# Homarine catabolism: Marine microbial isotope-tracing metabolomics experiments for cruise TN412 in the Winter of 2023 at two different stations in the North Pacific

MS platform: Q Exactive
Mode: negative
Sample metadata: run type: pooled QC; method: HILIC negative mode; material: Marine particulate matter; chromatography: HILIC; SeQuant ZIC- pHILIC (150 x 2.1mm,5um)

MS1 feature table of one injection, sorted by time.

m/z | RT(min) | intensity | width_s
112.014 | 8.82 | 5.8e4 | 14
157.015 | 8.84 | 2.8e5 | 92
158.007 | 8.84 | 1.9e5 | 61
213.074 | 8.84 | 1.6e5 | 10
202.073 | 8.84 | 1.3e5 | 10
61.002 | 8.84 | 1.2e5 | 9
166.062 | 8.84 | 1.0e5 | 16
123.019 | 8.84 | 7.6e4 | 21
132.019 | 8.84 | 5.5e4 | 6
241.084 | 8.84 | 4.8e4 | 7
136.051 | 8.85 | 5.4e5 | 12
162.078 | 8.85 | 9.8e4 | 11
150.030 | 8.85 | 9.6e4 | 13
72.992 | 8.85 | 7.0e4 | 39
73.016 | 8.85 | 6.7e4 | 38
115.014 | 8.85 | 6.5e4 | 8
242.078 | 8.85 | 6.4e4 | 10
100.003 | 8.85 | 6.1e4 | 22
93.028 | 8.85 | 6.0e4 | 6
96.019 | 8.85 | 5.4e4 | 7
546.825 | 8.85 | 5.4e4 | 15
172.070 | 8.85 | 5.1e4 | 18
157.051 | 8.87 | 5.2e5 | 8
65.997 | 8.87 | 4.0e5 | 14
89.013 | 8.87 | 2.3e5 | 6
189.078 | 8.87 | 2.3e5 | 11
190.073 | 8.87 | 1.9e5 | 8
210.078 | 8.87 | 1.3e5 | 10
135.030 | 8.87 | 1.3e5 | 12
213.089 | 8.87 | 1.3e5 | 5
84.019 | 8.87 | 1.2e5 | 15
96.008 | 8.87 | 1.0e5 | 30
230.105 | 8.87 | 9.2e4 | 7
93.045 | 8.87 | 7.5e4 | 21
119.035 | 8.87 | 7.4e4 | 13
237.089 | 8.87 | 7.1e4 | 11
72.008 | 8.87 | 6.7e4 | 23
212.235 | 8.87 | 6.6e4 | 3
155.035 | 8.87 | 6.4e4 | 14
243.100 | 8.87 | 6.1e4 | 8
96.044 | 8.87 | 6.0e4 | 24
149.082 | 8.87 | 5.8e4 | 6
255.100 | 8.87 | 5.2e4 | 6
123.067 | 8.87 | 5.2e4 | 9
229.084 | 8.87 | 5.1e4 | 18
180.077 | 8.87 | 5.1e4 | 7
185.046 | 8.87 | 4.9e4 | 6
224.094 | 8.87 | 4.9e4 | 7
147.055 | 8.87 | 4.9e4 | 8
187.073 | 8.87 | 4.8e4 | 8
176.046 | 8.87 | 4.7e4 | 8
175.062 | 8.88 | 2.7e5 | 11
172.062 | 8.88 | 2.3e5 | 9
119.060 | 8.88 | 1.8e5 | 10
160.062 | 8.88 | 1.3e5 | 11
173.046 | 8.88 | 1.2e5 | 10
120.019 | 8.88 | 1.1e5 | 11
79.029 | 8.88 | 1.0e5 | 11
146.054 | 8.88 | 8.6e4 | 17
283.907 | 8.88 | 7.9e4 | 16
147.030 | 8.88 | 6.9e4 | 19
116.034 | 8.88 | 6.1e4 | 16
176.057 | 8.88 | 4.8e4 | 7
92.049 | 8.90 | 1.5e5 | 28
183.067 | 8.90 | 1.4e5 | 9
185.083 | 8.90 | 1.4e5 | 10
115.029 | 8.90 | 7.7e4 | 7
135.019 | 8.90 | 6.9e4 | 6
134.054 | 8.90 | 5.4e4 | 8
117.928 | 8.90 | 5.3e4 | 16
93.033 | 8.92 | 3.2e5 | 128
164.082 | 8.92 | 1.0e5 | 11
113.035 | 8.92 | 1.0e5 | 11
93.019 | 8.92 | 5.6e4 | 9
97.003 | 8.92 | 5.5e4 | 7
122.054 | 8.92 | 4.9e4 | 29
214.080 | 8.93 | 1.7e5 | 84
140.046 | 8.93 | 9.4e4 | 19
239.140 | 8.93 | 5.6e4 | 22
61.001 | 8.95 | 4.4e5 | 92
76.987 | 8.95 | 2.0e5 | 13
154.946 | 8.95 | 8.1e4 | 37
442.853 | 8.96 | 6.1e4 | 15
160.097 | 8.96 | 5.1e4 | 9
76.969 | 8.98 | 5.0e5 | 20
172.957 | 8.98 | 1.6e5 | 40
61.017 | 8.99 | 5.0e5 | 6
211.911 | 8.99 | 6.6e4 | 13
151.039 | 9.01 | 4.8e4 | 20
194.905 | 9.02 | 9.1e4 | 23
172.023 | 9.02 | 6.8e4 | 12
61.006 | 9.02 | 6.2e4 | 10
150.041 | 9.04 | 3.5e5 | 14
96.984 | 9.04 | 4.9e4 | 49
102.055 | 9.05 | 1.4e5 | 48
61.017 | 9.07 | 2.6e5 | 5
179.057 | 9.07 | 5.0e4 | 13
116.927 | 9.08 | 2.9e5 | 196
96.976 | 9.10 | 1.5e5 | 138
201.078 | 9.10 | 1.0e5 | 6
203.093 | 9.10 | 7.2e4 | 14
143.035 | 9.10 | 5.4e4 | 10
212.017 | 9.11 | 5.5e4 | 40
176.082 | 9.11 | 4.9e4 | 8
389.871 | 9.13 | 8.5e4 | 9
116.071 | 9.14 | 1.3e5 | 16
94.040 | 9.16 | 6.5e4 | 7
166.061 | 9.16 | 6.3e4 | 11
250.920 | 9.17 | 6.0e4 | 41
100.003 | 9.22 | 5.3e4 | 7
211.912 | 9.22 | 5.1e4 | 13
138.030 | 9.22 | 5.0e4 | 8
164.898 | 9.25 | 5.2e4 | 7
253.093 | 9.27 | 1.4e5 | 12
165.894 | 9.27 | 1.1e5 | 9
163.896 | 9.27 | 8.8e4 | 10
330.840 | 9.27 | 6.5e4 | 10
117.091 | 9.28 | 1.2e5 | 58
224.875 | 9.28 | 8.4e4 | 12
148.062 | 9.28 | 6.7e4 | 10
304.680 | 9.31 | 3.5e5 | 31
290.848 | 9.31 | 6.7e4 | 8
396.812 | 9.31 | 6.0e4 | 6
151.025 | 9.33 | 1.7e5 | 21
213.074 | 9.33 | 1.6e5 | 12
61.998 | 9.33 | 1.2e5 | 249
226.873 | 9.33 | 7.5e4 | 9
306.678 | 9.36 | 2.3e5 | 33
208.110 | 9.36 | 7.0e4 | 19
222.817 | 9.36 | 6.1e4 | 18
252.884 | 9.37 | 2.4e5 | 17
254.882 | 9.37 | 2.4e5 | 17
218.896 | 9.37 | 7.5e4 | 4
226.955 | 9.37 | 4.9e4 | 11
152.995 | 9.39 | 1.4e5 | 9
78.905 | 9.39 | 8.8e4 | 18
179.843 | 9.39 | 8.5e4 | 20
123.870 | 9.39 | 4.9e4 | 12
375.605 | 9.40 | 2.6e5 | 6
149.046 | 9.40 | 2.5e5 | 13
294.688 | 9.40 | 1.8e5 | 7
296.687 | 9.40 | 1.8e5 | 4
135.067 | 9.40 | 1.5e5 | 15
94.004 | 9.40 | 1.4e5 | 11
113.034 | 9.40 | 1.3e5 | 24
200.094 | 9.40 | 1.2e5 | 21
79.029 | 9.40 | 1.2e5 | 12
95.060 | 9.40 | 1.1e5 | 8
142.040 | 9.40 | 1.1e5 | 15
127.050 | 9.40 | 1.1e5 | 8
179.057 | 9.40 | 1.0e5 | 7
222.765 | 9.40 | 1.0e5 | 9
129.091 | 9.40 | 7.5e4 | 56
72.992 | 9.40 | 7.0e4 | 9
119.035 | 9.40 | 6.5e4 | 5
298.685 | 9.40 | 5.4e4 | 7
65.997 | 9.42 | 5.1e5 | 11
110.035 | 9.42 | 4.8e5 | 12
124.051 | 9.42 | 4.1e5 | 17
95.024 | 9.42 | 4.1e5 | 17
111.055 | 9.42 | 3.9e5 | 23
147.067 | 9.42 | 3.9e5 | 17
186.078 | 9.42 | 3.9e5 | 8
138.066 | 9.42 | 3.4e5 | 24
108.019 | 9.42 | 3.3e5 | 11
175.062 | 9.42 | 2.9e5 | 8
177.078 | 9.42 | 2.9e5 | 7
98.024 | 9.42 | 2.4e5 | 23
69.008 | 9.42 | 2.4e5 | 17
67.029 | 9.42 | 2.4e5 | 17
97.040 | 9.42 | 2.2e5 | 24
99.019 | 9.42 | 2.2e5 | 16
160.051 | 9.42 | 2.0e5 | 19
111.019 | 9.42 | 2.0e5 | 13
114.019 | 9.42 | 1.8e5 | 18
146.035 | 9.42 | 1.6e5 | 13
284.733 | 9.42 | 1.6e5 | 12
190.073 | 9.42 | 1.5e5 | 30
104.024 | 9.42 | 1.5e5 | 13
76.003 | 9.42 | 1.5e5 | 18
143.107 | 9.42 | 1.5e5 | 12
160.062 | 9.42 | 1.3e5 | 13
117.020 | 9.42 | 1.3e5 | 15
150.030 | 9.42 | 1.2e5 | 10
152.046 | 9.42 | 1.2e5 | 34
185.083 | 9.42 | 1.2e5 | 16
213.089 | 9.42 | 1.2e5 | 11
138.030 | 9.42 | 1.2e5 | 27
155.035 | 9.42 | 1.0e5 | 29
188.057 | 9.42 | 1.0e5 | 10
84.008 | 9.42 | 1.0e5 | 28
388.640 | 9.42 | 9.7e4 | 15
116.034 | 9.42 | 8.2e4 | 10
490.547 | 9.42 | 7.5e4 | 7
132.019 | 9.42 | 7.3e4 | 29
178.843 | 9.43 | 5.7e5 | 20
262.739 | 9.43 | 5.3e5 | 11
150.066 | 9.43 | 4.8e5 | 17
61.001 | 9.43 | 4.5e5 | 17
173.082 | 9.43 | 2.5e5 | 17
